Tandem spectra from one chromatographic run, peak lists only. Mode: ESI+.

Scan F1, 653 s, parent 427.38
129.016 [260],
136.066 [57],
269.153 [999],
287.245 [287],
307.217 [54],
315.177 [44],
352.381 [92],
381.252 [44],
390.743 [42],
391.294 [91],
409.144 [305],
410.125 [44],
411.467 [47],
418.275 [72]

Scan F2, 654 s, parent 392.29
148.947 [999],
149.975 [545],
166.921 [346],
167.895 [117],
233.125 [155],
261.001 [849],
261.740 [55],
278.944 [284],
279.825 [333],
297.037 [70],
353.993 [48],
355.989 [114],
374.017 [212],
375.050 [95]

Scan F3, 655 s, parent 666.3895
221.162 [44],
353.011 [40],
354.092 [63],
547.345 [45],
552.330 [60],
582.757 [52],
604.115 [50],
625.992 [52],
630.222 [51],
631.244 [106],
632.163 [105],
649.118 [839],
650.205 [999],
655.655 [115]

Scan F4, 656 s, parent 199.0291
68.909 [368],
80.883 [385],
82.929 [668],
92.872 [277],
94.897 [411],
96.895 [610],
99.920 [211],
107.010 [377],
110.917 [285],
114.081 [300],
121.021 [354],
128.028 [262],
157.939 [999],
181.057 [260]

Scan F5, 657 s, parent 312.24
213.059 [47],
248.864 [121],
252.895 [47],
256.204 [52],
265.998 [95],
267.215 [148],
270.954 [254],
274.198 [63],
277.156 [168],
278.111 [49],
280.049 [92],
294.160 [403],
295.123 [999],
302.776 [105]

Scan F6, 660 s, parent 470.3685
208.977 [37],
251.071 [32],
280.851 [54],
305.958 [28],
313.246 [40],
370.052 [37],
406.055 [81],
425.130 [231],
425.998 [55],
431.921 [28],
435.167 [157],
439.285 [31],
451.746 [80],
453.447 [999]

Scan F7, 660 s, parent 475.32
365.343 [5],
457.335 [105],
458.254 [28],
466.014 [11],
475.324 [999]

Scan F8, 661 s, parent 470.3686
273.091 [149],
314.374 [121],
378.015 [114],
383.171 [220],
384.950 [100],
408.141 [163],
414.335 [269],
425.277 [140],
434.996 [999],
436.393 [173],
439.338 [245],
453.132 [611],
454.513 [625],
455.766 [249]

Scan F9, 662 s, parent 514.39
205.172 [187],
255.175 [463],
339.034 [268],
354.111 [228],
364.163 [648],
383.336 [319],
399.203 [215],
451.830 [281],
469.030 [203],
479.055 [265],
486.899 [216],
495.988 [999],
497.167 [255],
504.548 [532]

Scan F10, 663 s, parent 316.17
234.127 [43],
242.135 [89],
253.194 [36],
254.115 [27],
256.965 [46],
270.139 [24],
271.322 [48],
274.831 [51],
281.065 [222],
283.985 [84],
298.176 [152],
299.009 [999],
300.914 [97],
306.938 [31]

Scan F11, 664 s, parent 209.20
100.021 [31],
127.047 [999],
163.104 [23],
167.949 [105],
173.103 [25],
181.100 [27],
190.924 [151]

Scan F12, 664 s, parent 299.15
128.962 [60],
135.175 [101],
138.982 [44],
147.009 [43],
164.998 [999],
185.154 [48],
195.160 [46],
212.119 [42],
253.090 [54],
257.792 [191],
262.878 [69],
268.200 [55],
280.260 [140],
281.090 [610]

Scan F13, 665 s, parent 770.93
425.726 [77],
471.819 [83],
472.411 [149],
474.418 [76],
497.247 [90],
550.285 [83],
583.524 [172],
621.404 [72],
654.874 [258],
705.286 [285],
718.075 [194],
734.715 [148],
753.415 [205],
761.955 [999]

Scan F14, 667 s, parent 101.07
59.897 [999],
72.993 [188],
79.958 [21],
83.024 [335],
84.051 [24]

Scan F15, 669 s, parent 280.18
148.986 [34],
149.934 [50],
178.142 [38],
201.045 [46],
202.112 [40],
205.042 [56],
205.967 [105],
210.168 [39],
214.970 [43],
251.828 [56],
252.924 [34],
262.200 [193],
263.059 [999],
271.192 [130]

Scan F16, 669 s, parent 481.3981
140.085 [340],
299.314 [93],
306.954 [146],
342.292 [999],
369.152 [98],
380.415 [94],
384.225 [100],
385.084 [164],
442.809 [117],
445.230 [253],
462.840 [158],
463.466 [291],
464.352 [273],
472.531 [140]

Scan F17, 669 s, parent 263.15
187.041 [188],
216.957 [137],
221.148 [69],
222.019 [25],
234.908 [20],
245.053 [999]

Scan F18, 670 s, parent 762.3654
310.993 [60],
344.154 [240],
357.034 [56],
383.391 [117],
419.137 [137],
471.162 [72],
488.223 [94],
516.558 [81],
534.153 [999],
548.026 [178],
704.781 [133],
709.390 [92],
730.037 [138],
744.304 [310]

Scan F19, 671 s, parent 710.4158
252.096 [497],
413.151 [335],
440.326 [425],
472.218 [241],
490.340 [156],
562.507 [222],
576.669 [164],
579.170 [154],
632.272 [183],
658.688 [139],
676.249 [159],
679.091 [238],
693.186 [560],
694.147 [999]

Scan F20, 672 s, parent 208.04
124.045 [20],
151.114 [30],
151.905 [81],
165.964 [82],
166.965 [999],
178.200 [20],
180.138 [178],
184.985 [156],
189.193 [72],
190.028 [192],
191.011 [116]

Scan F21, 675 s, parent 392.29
148.963 [999],
150.025 [423],
167.010 [214],
168.072 [52],
261.875 [105],
279.001 [229],
280.032 [212],
285.324 [38],
296.877 [41],
349.249 [29],
350.951 [28],
373.708 [31],
374.244 [115],
383.132 [35]

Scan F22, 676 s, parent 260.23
88.010 [57],
154.969 [39],
176.035 [24],
181.217 [33],
191.904 [26],
196.868 [26],
207.072 [23],
215.090 [999],
218.967 [224],
225.126 [64],
241.944 [262],
243.000 [264],
251.247 [39]

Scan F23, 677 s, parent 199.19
68.979 [22],
69.983 [32],
81.979 [25],
82.888 [52],
83.966 [43],
92.919 [26],
95.972 [28],
96.985 [40],
100.038 [25],
106.999 [50],
111.059 [83],
156.824 [29],
157.927 [999],
181.024 [215]

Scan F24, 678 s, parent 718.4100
276.000 [44],
294.307 [44],
339.004 [118],
422.059 [30],
504.249 [999],
504.959 [49],
527.039 [32],
536.314 [36],
553.142 [63],
587.300 [30],
632.528 [53],
669.832 [32],
686.471 [46],
700.495 [135]

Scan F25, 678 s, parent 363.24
159.140 [27],
171.044 [48],
177.222 [33],
281.134 [26],
291.163 [999],
309.131 [308],
320.284 [37],
322.033 [42],
325.162 [44],
327.084 [648],
345.086 [496],
345.653 [49],
346.156 [27],
354.018 [29]

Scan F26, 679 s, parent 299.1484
129.007 [106],
134.983 [160],
135.924 [110],
146.968 [57],
148.078 [130],
164.930 [999],
166.052 [656],
175.913 [56],
210.116 [72],
227.120 [61],
255.149 [129],
259.267 [64],
282.167 [318],
283.277 [97]

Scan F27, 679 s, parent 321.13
148.873 [496],
156.069 [394],
187.051 [172],
253.957 [193],
262.959 [266],
275.111 [342],
279.285 [292],
279.868 [352],
285.048 [373],
289.275 [194],
292.988 [157],
303.185 [999],
304.044 [213],
312.287 [674]

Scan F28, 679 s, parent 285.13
87.929 [41],
138.990 [86],
150.093 [60],
156.920 [535],
169.082 [454],
200.051 [50],
239.908 [73],
243.868 [93],
253.141 [56],
257.012 [139],
259.166 [75],
267.067 [999],
275.207 [115],
277.153 [103]

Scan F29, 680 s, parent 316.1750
169.196 [21],
193.056 [24],
250.145 [92],
253.117 [24],
264.316 [23],
271.128 [47],
272.187 [103],
272.966 [32],
275.922 [103],
280.901 [92],
299.047 [315],
300.126 [999],
308.031 [43]

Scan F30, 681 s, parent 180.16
90.051 [36],
138.050 [30],
138.905 [85],
152.028 [132],
162.010 [93],
163.043 [999],
167.808 [62]

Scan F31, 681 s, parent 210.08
100.023 [39],
126.995 [999],
128.002 [92],
168.911 [88],
192.028 [26],
193.164 [21],
194.145 [20]

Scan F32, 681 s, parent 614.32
184.222 [391],
285.169 [206],
334.013 [211],
389.044 [397],
445.514 [281],
469.485 [452],
519.840 [465],
549.979 [228],
561.458 [396],
566.532 [209],
576.741 [366],
579.218 [445],
590.589 [308],
596.141 [999]

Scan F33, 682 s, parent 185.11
111.931 [21],
121.042 [54],
124.903 [78],
140.917 [280],
143.003 [67],
143.844 [999],
149.162 [65],
153.144 [35],
157.120 [82],
163.998 [33],
167.016 [842],
172.852 [35],
176.038 [20]

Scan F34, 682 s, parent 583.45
252.901 [125],
288.910 [103],
377.076 [131],
436.132 [69],
455.125 [137],
468.712 [95],
483.368 [381],
537.041 [407],
546.724 [213],
547.472 [82],
565.157 [520],
566.173 [999],
566.866 [108],
573.573 [457]

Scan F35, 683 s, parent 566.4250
209.060 [46],
322.243 [170],
435.343 [415],
436.379 [41],
453.290 [46],
548.466 [999],
549.517 [72]

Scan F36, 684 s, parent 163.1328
88.923 [306],
89.909 [290],
100.959 [28],
101.937 [127],
106.916 [906],
107.890 [999],
145.977 [61]

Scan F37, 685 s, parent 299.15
107.146 [63],
128.874 [145],
135.036 [236],
147.000 [90],
164.932 [999],
195.059 [190],
213.214 [446],
217.207 [53],
253.241 [111],
263.081 [88],
267.243 [90],
271.035 [81],
281.109 [567],
281.857 [165]

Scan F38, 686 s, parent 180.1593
121.079 [33],
139.829 [340],
148.934 [588],
160.116 [35],
162.997 [999],
164.003 [552]

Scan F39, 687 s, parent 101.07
56.924 [96],
59.009 [509],
59.940 [999],
72.880 [30],
82.897 [130]

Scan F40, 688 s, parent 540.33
286.296 [89],
334.329 [68],
408.731 [89],
411.311 [78],
483.275 [324],
483.949 [178],
487.007 [76],
499.334 [81],
522.520 [226],
523.054 [999],
523.969 [95],
531.258 [312],
531.876 [848],
533.956 [250]

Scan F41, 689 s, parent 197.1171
107.080 [34],
135.010 [500],
137.016 [24],
150.992 [21],
154.972 [31],
155.958 [30],
161.055 [130],
176.065 [39],
179.080 [999]

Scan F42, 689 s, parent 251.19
116.969 [467],
134.942 [177],
148.921 [87],
174.940 [206],
191.168 [172],
195.111 [81],
205.011 [441],
208.961 [135],
209.968 [286],
213.137 [75],
223.059 [196],
233.162 [999],
238.869 [88],
241.753 [142]

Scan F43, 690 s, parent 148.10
102.030 [451],
120.027 [999],
129.875 [340],
130.964 [937],
135.923 [787],
138.962 [197]

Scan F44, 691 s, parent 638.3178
219.012 [51],
229.055 [614],
308.365 [50],
326.166 [113],
344.041 [999],
410.019 [190],
423.010 [73],
501.167 [72],
507.076 [73],
584.290 [34],
593.623 [31],
596.926 [196],
606.436 [44],
620.219 [367]

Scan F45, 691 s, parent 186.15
94.916 [207],
114.137 [59],
115.841 [72],
130.056 [999],
140.065 [101],
141.027 [829],
144.874 [876],
153.916 [67],
158.152 [211],
165.027 [107],
166.161 [73],
167.992 [244],
169.171 [479],
176.958 [90]

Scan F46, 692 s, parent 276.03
108.985 [62],
146.038 [145],
173.079 [55],
197.092 [54],
207.113 [99],
214.184 [68],
215.185 [605],
216.018 [453],
234.922 [999],
244.150 [69],
245.873 [63],
252.833 [208],
257.253 [320],
258.089 [352]

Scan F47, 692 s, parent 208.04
111.002 [122],
125.989 [24],
131.033 [23],
152.125 [52],
163.039 [236],
166.890 [999],
179.097 [45],
184.925 [92],
190.092 [128],
196.015 [112],
199.029 [68]

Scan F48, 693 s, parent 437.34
279.235 [52],
279.999 [54],
321.156 [62],
327.123 [104],
349.320 [44],
391.045 [187],
392.133 [999],
396.799 [46],
400.473 [51],
401.228 [182],
419.206 [230],
420.271 [125],
427.983 [59],
430.703 [82]

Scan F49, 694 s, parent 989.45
504.275 [126],
579.035 [603],
675.212 [83],
690.167 [34],
746.804 [999],
787.252 [231],
874.447 [318],
970.721 [247]

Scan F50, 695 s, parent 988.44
475.113 [517],
584.167 [64],
600.287 [241],
602.064 [403],
727.671 [448],
769.460 [129],
956.656 [999]

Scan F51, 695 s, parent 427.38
128.969 [257],
268.315 [85],
269.092 [999],
274.149 [74],
287.018 [564],
301.132 [95],
326.156 [62],
328.172 [62],
364.284 [84],
367.324 [80],
381.083 [105],
395.302 [100],
409.150 [451],
418.377 [192]

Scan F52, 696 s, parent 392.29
148.896 [999],
150.061 [346],
166.902 [397],
168.082 [84],
278.883 [234],
279.954 [451],
296.967 [31],
332.020 [35],
338.199 [45],
339.948 [53],
350.916 [38],
374.097 [49],
375.137 [33],
384.271 [48]

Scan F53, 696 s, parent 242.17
113.051 [26],
161.119 [61],
178.121 [26],
186.153 [56],
196.114 [102],
197.053 [514],
199.946 [137],
200.831 [35],
206.053 [204],
207.041 [155],
213.916 [31],
221.055 [97],
224.031 [999],
224.790 [243]

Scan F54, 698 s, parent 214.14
158.020 [68],
168.041 [44],
170.879 [44],
173.049 [109],
193.245 [114],
196.125 [255],
197.054 [999]

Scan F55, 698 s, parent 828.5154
265.266 [85],
277.248 [25],
308.688 [93],
310.914 [31],
389.368 [27],
485.012 [117],
529.243 [95],
547.497 [30],
591.065 [27],
678.945 [39],
767.162 [148],
767.664 [48],
792.402 [43],
811.276 [999]

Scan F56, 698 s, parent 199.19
68.977 [54],
82.991 [79],
83.887 [54],
97.978 [56],
110.997 [54],
122.060 [54],
135.003 [231],
137.121 [135],
157.094 [78],
157.943 [999],
163.075 [91],
179.099 [78],
181.069 [599],
182.066 [88]

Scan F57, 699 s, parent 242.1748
98.951 [117],
127.095 [65],
144.969 [40],
146.988 [70],
155.966 [45],
180.938 [36],
185.200 [37],
189.109 [74],
193.131 [99],
197.110 [117],
198.218 [999],
207.184 [149],
211.166 [58],
225.152 [517]

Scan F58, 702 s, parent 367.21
166.098 [90],
185.149 [81],
205.141 [128],
250.849 [192],
277.140 [123],
285.106 [100],
313.105 [164],
321.011 [268],
325.877 [297],
331.130 [607],
344.744 [149],
349.055 [999],
350.283 [96],
357.870 [242]

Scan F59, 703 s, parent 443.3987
140.107 [999],
218.222 [46],
222.067 [182],
303.130 [49],
304.230 [105],
343.100 [41],
358.435 [87],
367.152 [54],
375.177 [61],
396.952 [119],
411.152 [103],
423.066 [82],
425.115 [201],
426.070 [175]

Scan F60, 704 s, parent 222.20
68.998 [384],
95.023 [195],
123.048 [120],
162.188 [140],
162.992 [420],
177.969 [630],
180.002 [331],
181.028 [999],
194.933 [119],
200.945 [73],
204.062 [648],
205.082 [160],
207.038 [323],
213.181 [110]

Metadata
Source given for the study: sea water
Mass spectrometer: TSQ Vantage (Thermo Scientific)
Method: reverse phase LC, TSQ Vantage SRM, ESI
Material: surface seawater
Setting: coastal bay, surface water
Title: MetaboLights MTBLS293 - GNPS Metabolites from surface seawater collected in Narragansett Bay
Accession: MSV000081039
